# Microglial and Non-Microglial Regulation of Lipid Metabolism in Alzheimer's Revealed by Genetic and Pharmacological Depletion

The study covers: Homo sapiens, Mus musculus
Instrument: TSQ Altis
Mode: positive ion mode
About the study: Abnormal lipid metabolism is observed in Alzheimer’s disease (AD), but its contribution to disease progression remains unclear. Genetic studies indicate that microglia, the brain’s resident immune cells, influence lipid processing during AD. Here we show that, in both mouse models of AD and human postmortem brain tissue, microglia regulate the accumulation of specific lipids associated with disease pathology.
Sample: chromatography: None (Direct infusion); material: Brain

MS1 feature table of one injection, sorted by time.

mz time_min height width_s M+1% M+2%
866.0 5.62 2.8e5 5 - -
985.9 5.62 2.6e5 18 - -
642.1 5.62 2.3e5 9 - -
904.3 5.63 3.4e5 15 - -
828.1 5.63 3.3e5 10 - -
733.5 5.63 3.2e5 18 - -
916.5 5.63 3.2e5 15 - -
601.9 5.63 3.1e5 14 - -
647.0 5.63 2.9e5 14 - -
632.2 5.63 2.7e5 7 - -
937.2 5.63 2.6e5 6 - -
666.9 5.63 2.3e5 6 - -
993.0 5.63 2.2e5 9 74 -
726.9 5.63 2.0e5 11 - -
884.2 5.64 3.2e5 6 - -
675.0 5.64 3.2e5 9 - -
649.1 5.64 3.1e5 7 - -
928.1 5.64 2.7e5 6 - -
823.0 5.64 2.5e5 9 - -
747.9 5.64 2.4e5 7 - -
989.0 5.64 2.1e5 10 - -
897.6 5.66 3.2e5 14 - -
891.2 5.66 3.1e5 10 - -
622.9 5.66 2.5e5 6 - -
925.1 5.66 2.2e5 14 - -
721.0 5.66 2.0e5 6 - -
689.4 5.67 3.4e5 10 - -
912.5 5.67 3.1e5 40 - -
677.6 5.67 3.1e5 39 - -
973.5 5.67 2.9e5 291 - -
655.1 5.67 2.7e5 16 - -
864.1 5.67 2.5e5 6 - -
663.2 5.68 2.9e5 9 - -
604.9 5.68 2.9e5 8 - -
970.8 5.68 2.6e5 14 - -
873.3 5.68 2.4e5 4 - -
863.0 5.68 2.4e5 6 - -
894.5 5.70 3.4e5 39 - -
881.1 5.70 2.9e5 10 - -
983.5 5.70 2.9e5 38 - -
661.9 5.70 2.8e5 5 - -
975.5 5.70 2.7e5 14 - -
632.8 5.70 2.7e5 8 - -
675.8 5.70 2.6e5 5 - -
907.1 5.70 2.5e5 7 - -
660.0 5.70 2.5e5 14 - -
909.0 5.70 2.3e5 3 - -
966.2 5.71 2.9e5 14 - -
709.7 5.71 2.9e5 15 - -
671.8 5.71 1.9e5 5 - -
851.8 5.72 3.4e5 6 - -
887.9 5.72 3.1e5 10 - -
938.1 5.72 3.0e5 7 - -
894.1 5.72 3.0e5 7 - -
673.1 5.72 2.9e5 20 - -
950.6 5.72 2.5e5 28 - -
984.1 5.72 2.4e5 21 - -
983.0 5.72 2.2e5 11 - -
980.0 5.74 3.3e5 14 - -
689.8 5.74 3.2e5 34 - -
865.6 5.74 3.1e5 14 - -
916.8 5.74 2.7e5 17 - -
956.9 5.74 2.2e5 14 - -
750.3 5.75 3.4e5 11 - -
858.2 5.75 3.0e5 11 - -
903.2 5.75 2.5e5 6 - -
900.0 5.75 2.0e5 7 - -
932.8 5.76 3.1e5 6 - -
912.7 5.76 3.0e5 21 - -
666.7 5.76 2.9e5 5 - -
876.7 5.76 2.8e5 10 - -
612.4 5.76 2.8e5 20 - -
626.9 5.76 2.8e5 17 - -
892.1 5.76 2.8e5 5 - -
717.8 5.76 2.5e5 11 - -
719.9 5.76 2.5e5 14 - -
717.0 5.76 2.4e5 13 - -
615.3 5.76 2.1e5 6 - -
650.0 5.78 3.4e5 14 - -
996.2 5.78 3.3e5 5 - -
660.9 5.78 3.2e5 12 - -
602.8 5.78 3.2e5 18 - -
895.4 5.78 3.1e5 15 - -
952.1 5.78 2.9e5 14 - -
958.3 5.78 2.7e5 30 - -
922.0 5.78 2.4e5 12 - -
698.8 5.78 2.3e5 5 - -
704.0 5.78 2.3e5 12 - -
708.8 5.79 3.3e5 14 - -
924.2 5.79 2.9e5 28 - -
702.8 5.79 2.7e5 6 - -
608.0 5.79 2.0e5 5 - -
990.9 5.80 3.0e5 7 - -
664.3 5.80 2.9e5 18 - -
888.9 5.80 2.9e5 23 - -
614.9 5.80 2.8e5 9 - -
657.4 5.80 2.6e5 8 - -
714.9 5.80 2.5e5 6 - -
959.9 5.80 2.4e5 11 - -
872.0 5.80 2.1e5 6 - -
981.8 5.80 2.0e5 6 - -
900.4 5.83 3.4e5 10 - -
627.5 5.83 3.3e5 12 - -
962.5 5.83 3.2e5 55 - -
936.4 5.83 3.1e5 18 - -
912.0 5.83 2.7e5 11 - -
844.1 5.85 3.4e5 9 - -
687.9 5.85 3.2e5 23 - -
719.3 5.85 3.0e5 22 - -
857.2 5.85 3.0e5 11 - -
673.1 5.85 2.6e5 31 - -
660.4 5.86 3.0e5 9 - -
617.9 5.86 2.9e5 26 - -
978.8 5.86 2.0e5 3 - -
898.0 5.87 3.3e5 15 - -
744.1 5.87 3.2e5 6 - -
897.2 5.87 3.1e5 5 - -
954.5 5.87 3.1e5 10 - -
632.9 5.87 2.9e5 10 - -
989.0 5.87 2.7e5 7 - -
628.4 5.87 2.5e5 40 - -
648.9 5.89 3.2e5 38 - -
664.7 5.89 2.9e5 4 - -
941.3 5.89 2.7e5 11 - -
935.9 5.89 2.1e5 14 - -
745.0 5.90 3.1e5 14 - -
878.1 5.90 2.8e5 9 - -
911.2 5.90 2.7e5 6 - -
949.9 5.90 2.6e5 10 - -
976.1 5.90 2.3e5 10 - -
684.2 5.91 3.4e5 10 - -
868.8 5.91 3.0e5 8 - -
686.3 5.91 3.0e5 6 - -
959.5 5.91 2.7e5 19 - -
906.2 5.91 2.6e5 17 - -
653.9 5.91 2.5e5 8 - -
630.7 5.91 2.4e5 9 - -
960.9 5.91 2.3e5 16 - -
890.9 5.91 2.2e5 10 - -
980.6 5.93 3.4e5 30 - -
616.3 5.93 2.8e5 27 - -
939.5 5.93 2.8e5 14 - -
618.3 5.93 2.8e5 9 - -
639.6 5.93 2.8e5 4 - -
937.3 5.93 2.5e5 7 - -
643.0 5.93 2.5e5 21 - -
728.7 5.94 3.3e5 27 - -
940.2 5.94 3.2e5 6 - -
989.7 5.94 3.0e5 30 - -
698.1 5.94 2.9e5 6 - -
716.4 5.94 2.9e5 6 - -
939.0 5.94 2.6e5 25 - -
673.4 5.94 2.5e5 4 - -
919.2 5.94 2.4e5 23 - -
727.0 5.94 2.2e5 9 - -
685.1 5.95 3.1e5 9 56 -
823.8 5.95 2.6e5 5 - -
937.9 5.95 2.4e5 9 - -
959.0 5.95 1.7e5 7 - -
904.9 5.97 3.2e5 6 - -
718.4 5.97 3.0e5 20 - -
925.2 5.97 2.3e5 8 - -
918.6 5.98 3.0e5 25 - -
975.2 5.98 2.7e5 10 - -
935.9 5.98 2.7e5 5 - -
657.3 5.98 2.7e5 7 - -
962.9 5.98 2.5e5 7 - -
989.3 5.98 2.3e5 9 - -
968.2 5.99 2.5e5 24 - -
843.9 5.99 2.4e5 14 - -
909.9 5.99 2.3e5 6 - -
940.6 6.01 3.2e5 12 - -
628.8 6.01 3.1e5 13 - -
728.4 6.01 3.0e5 14 - -
616.7 6.01 2.9e5 67 - -
939.6 6.01 2.7e5 3 - -
730.1 6.01 2.6e5 6 - -
975.6 6.01 2.6e5 17 - -
655.1 6.01 2.4e5 15 - -
892.1 6.01 2.3e5 13 - -
676.7 6.01 2.3e5 9 - -
906.5 6.02 3.2e5 36 - -
716.5 6.02 2.9e5 5 - -
703.9 6.02 2.8e5 8 - -
953.1 6.03 2.9e5 17 86 -
991.4 6.03 2.7e5 12 - -
982.2 6.03 2.3e5 5 - -
863.2 6.05 2.9e5 6 - -
921.7 6.05 2.5e5 13 - -
998.1 6.05 2.3e5 6 - -
966.0 6.06 3.0e5 17 - -
899.9 6.06 2.9e5 9 - -
971.4 6.06 2.5e5 48 - -
934.3 6.07 3.1e5 16 - -
985.5 6.07 3.0e5 22 - -
911.8 6.07 3.0e5 7 - -
691.0 6.07 2.9e5 8 - -
961.4 6.07 2.9e5 6 - -
852.0 6.07 2.8e5 6 - -
660.0 6.07 2.8e5 10 - -
908.1 6.07 2.7e5 9 - -
901.0 6.09 3.3e5 18 - -
876.8 6.09 3.2e5 6 - -
642.7 6.09 3.0e5 21 - -
899.0 6.09 2.9e5 7 90 -
918.3 6.09 2.9e5 16 - -
727.2 6.09 2.9e5 9 - -
886.0 6.09 2.7e5 18 - -
610.6 6.09 2.7e5 48 - -
634.5 6.09 2.5e5 31 - -
994.0 6.09 2.2e5 15 - -
678.0 6.09 2.1e5 13 - -
953.5 6.10 3.4e5 43 - -
667.2 6.10 3.4e5 55 - -
884.5 6.10 3.3e5 22 - -
970.0 6.10 3.0e5 12 - -
968.5 6.10 3.0e5 49 - -
665.3 6.10 2.9e5 34 - -
703.0 6.10 2.9e5 7 - -
996.9 6.10 2.7e5 8 - -
939.9 6.10 2.6e5 9 - -
659.3 6.10 2.4e5 10 - -
649.9 6.11 3.3e5 27 - -
706.9 6.11 2.8e5 10 - -
719.9 6.11 2.7e5 6 - -
613.4 6.11 2.7e5 54 - -
620.4 6.11 2.6e5 19 - -
733.7 6.11 2.6e5 10 - -
917.6 6.13 2.9e5 33 - -
935.9 6.13 2.7e5 5 - -
624.0 6.13 2.1e5 9 - -
949.9 6.13 1.8e5 3 - -
954.2 6.14 3.4e5 7 - -
989.2 6.14 3.0e5 12 - -
699.1 6.14 2.8e5 5 - -
992.6 6.14 2.7e5 311 - -
871.9 6.14 2.5e5 17 - -
881.0 6.14 2.3e5 6 - -
919.0 6.15 3.1e5 10 - -
982.5 6.15 3.0e5 31 - -
926.2 6.15 3.0e5 11 - -
662.5 6.17 3.3e5 37 - -
628.4 6.17 2.9e5 33 - -
660.7 6.17 2.8e5 14 - -
627.3 6.17 2.6e5 18 - -
873.4 6.18 3.1e5 20 - -
625.7 6.18 2.8e5 17 - -
969.0 6.18 2.8e5 12 - -
991.8 6.18 2.6e5 34 - -
717.9 6.18 2.5e5 30 - -
908.8 6.18 2.1e5 10 - -
716.6 6.19 3.3e5 10 - -
749.7 6.19 3.1e5 16 - -
664.5 6.19 2.9e5 18 - -
662.1 6.19 2.8e5 14 - -
969.5 6.19 2.7e5 33 - -
663.1 6.21 3.4e5 8 - -
668.6 6.21 3.2e5 25 - -
972.6 6.21 3.2e5 35 - -
955.5 6.21 3.1e5 31 - -
721.2 6.21 3.0e5 12 - -
971.8 6.21 2.8e5 12 - -
616.1 6.21 2.6e5 9 - -
878.0 6.21 2.4e5 7 - -
707.2 6.22 3.2e5 14 - -
731.0 6.22 3.2e5 6 - -
714.6 6.22 3.2e5 37 - -
978.6 6.22 3.0e5 19 - -
772.9 6.22 2.4e5 8 - -
903.2 6.23 3.0e5 14 - -
831.0 6.23 2.8e5 9 - -
988.1 6.23 2.8e5 10 - -
745.0 6.23 2.6e5 9 - -
952.7 6.23 2.4e5 6 - -
867.2 6.25 3.3e5 6 - -
619.4 6.26 3.2e5 31 - -
910.0 6.26 3.1e5 13 - -
611.3 6.26 3.0e5 14 - -
626.5 6.26 2.8e5 24 - -
905.1 6.26 2.2e5 18 - -
991.0 6.26 2.1e5 6 - -
940.6 6.27 3.2e5 12 - -
950.5 6.27 3.2e5 45 - -
667.7 6.27 3.1e5 14 - -
869.0 6.29 2.4e5 6 - -
993.1 6.29 2.3e5 8 - -
718.8 6.30 3.2e5 20 - -
943.2 6.30 3.0e5 15 - -
965.9 6.30 2.9e5 7 - -
672.8 6.30 2.9e5 11 - -
697.8 6.30 2.7e5 10 - -
998.9 6.30 2.6e5 14 - -
937.1 6.30 2.2e5 6 - -
656.2 6.31 3.5e5 21 - -
643.0 6.31 2.9e5 13 - -
896.0 6.31 2.9e5 5 - -
661.0 6.31 2.8e5 18 - -
955.3 6.31 2.8e5 14 - -
613.7 6.31 2.6e5 14 - -
963.7 6.33 2.7e5 7 - -
970.8 6.33 2.5e5 6 - -
957.8 6.33 2.4e5 9 - -
689.4 6.34 3.0e5 32 - -
686.2 6.34 2.6e5 6 - -
935.3 6.34 2.4e5 7 - -
893.9 6.34 1.8e5 8 - -
710.1 6.35 3.4e5 10 - -
915.8 6.35 3.3e5 14 - -
635.0 6.35 3.3e5 35 - -
836.0 6.35 3.2e5 5 - -
617.1 6.35 2.9e5 24 - -
674.6 6.35 2.7e5 14 - -
982.0 6.35 2.2e5 22 - -
870.0 6.37 3.4e5 15 - -
884.8 6.37 3.3e5 5 - -
942.2 6.37 3.0e5 26 - -
878.9 6.37 2.8e5 10 - -
635.6 6.37 2.4e5 8 - -
888.9 6.37 2.2e5 15 - -
983.9 6.37 1.4e5 7 - -
938.6 6.38 3.4e5 14 - -
936.7 6.38 3.3e5 19 - -
912.7 6.38 3.2e5 33 - -
860.9 6.38 3.0e5 7 - -
640.0 6.38 3.0e5 21 - -
621.8 6.38 2.9e5 12 - -
729.9 6.38 2.9e5 13 - -
918.5 6.38 2.8e5 18 - -
964.1 6.38 2.3e5 6 - -
883.9 6.38 2.1e5 7 - -
645.3 6.39 3.4e5 21 - -
864.7 6.39 3.1e5 4 - -
995.8 6.39 2.9e5 8 - -
876.9 6.39 2.8e5 7 - -
611.9 6.39 2.7e5 26 - -
940.3 6.39 2.6e5 11 - -
989.0 6.39 2.3e5 4 - -
685.5 6.41 3.3e5 15 - -
957.1 6.41 2.8e5 14 - -
933.0 6.41 2.6e5 8 - -
612.8 6.41 2.5e5 22 - -
615.8 6.41 2.5e5 6 - -
953.1 6.41 1.9e5 6 - -
702.3 6.42 2.9e5 6 - -
623.5 6.42 2.5e5 8 - -
719.9 6.42 2.3e5 14 - -
945.1 6.42 2.1e5 8 - -
969.6 6.43 2.9e5 13 - -
646.2 6.43 2.8e5 30 - -
988.2 6.43 2.4e5 9 - -
962.0 6.43 2.1e5 7 - -
733.2 6.45 2.9e5 12 - -
971.5 6.45 2.9e5 20 - -
970.4 6.45 2.8e5 29 - -
828.2 6.45 2.6e5 7 - -
628.0 6.45 2.5e5 10 - -
958.3 6.46 3.3e5 13 - -
900.2 6.46 2.7e5 6 69 -
940.9 6.46 2.6e5 6 - -
744.1 6.46 2.5e5 6 - -
689.0 6.46 2.5e5 13 - -
718.9 6.46 2.3e5 6 - -
865.3 6.47 3.4e5 6 - -
869.1 6.47 3.1e5 18 - -
864.0 6.47 3.0e5 4 - -
778.8 6.47 2.7e5 5 - -
941.8 6.47 2.6e5 11 - -
677.1 6.47 2.4e5 12 - -
825.0 6.47 2.4e5 16 - -
871.8 6.47 2.2e5 6 - -
626.2 6.49 3.2e5 25 - -
980.7 6.49 2.7e5 23 - -
895.1 6.49 2.6e5 13 - -
964.4 6.49 2.5e5 10 - -
976.2 6.49 2.4e5 21 - -
983.2 6.49 1.7e5 5 - -
902.3 6.50 3.3e5 8 - -
922.7 6.50 2.8e5 37 - -
744.9 6.50 2.7e5 9 - -
925.0 6.50 2.4e5 7 - -
995.0 6.50 2.1e5 13 - -
906.0 6.50 1.9e5 10 - -
608.4 6.51 3.4e5 33 - -
751.2 6.51 3.0e5 3 - -
634.3 6.51 2.8e5 29 - -
938.0 6.51 2.7e5 9 - -
759.9 6.51 2.4e5 6 - -
618.8 6.53 3.1e5 24 - -
689.6 6.53 2.9e5 28 - -
923.4 6.53 2.9e5 35 - -
666.9 6.53 2.8e5 22 - -
726.1 6.53 2.7e5 8 - -
908.0 6.53 2.6e5 22 - -
888.1 6.53 2.5e5 15 - -
896.9 6.54 3.2e5 18 - -
616.2 6.54 3.1e5 18 - -
880.0 6.54 2.8e5 15 - -
637.6 6.54 2.5e5 8 - -
887.2 6.54 2.5e5 5 - -
987.1 6.54 2.5e5 13 - -
